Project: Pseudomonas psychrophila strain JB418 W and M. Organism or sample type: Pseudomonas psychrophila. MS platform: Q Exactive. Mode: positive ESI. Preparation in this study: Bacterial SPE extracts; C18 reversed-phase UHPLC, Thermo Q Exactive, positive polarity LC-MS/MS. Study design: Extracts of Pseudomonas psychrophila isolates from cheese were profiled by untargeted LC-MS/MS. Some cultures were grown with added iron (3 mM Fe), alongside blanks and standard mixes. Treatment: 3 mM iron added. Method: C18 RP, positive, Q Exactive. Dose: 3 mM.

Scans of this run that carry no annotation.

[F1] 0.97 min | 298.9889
85.0524,4  114.0914,25  176.1402,4  203.9159,5  216.2622,4
221.9984,12  239.0001,14  256.9671,100  258.1240,4  281.1858,5
298.9886,10

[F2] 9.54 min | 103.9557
62.9295,100  69.3302,2  98.2146,2

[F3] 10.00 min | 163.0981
91.0550,6  105.0341,13  105.0697,8  107.0857,17  116.8979,6
121.0648,7  121.1014,14  123.0118,22  124.9542,7  135.0808,8
140.8364,6  145.1017,7  163.0981,100

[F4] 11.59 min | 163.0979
83.9805,7  90.9765,6  100.0112,6  105.0338,16  105.0695,6
107.0855,9  121.1015,8  123.0116,19  123.0792,8  127.0512,6
136.0874,7  145.1008,9  163.0979,100

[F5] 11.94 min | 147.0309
64.9277,18  97.0079,2  105.9539,11  113.9637,2  118.9676,2
120.9653,2  122.0192,2  122.9694,3  123.9645,100  124.0150,68
142.0257,6  147.0308,3
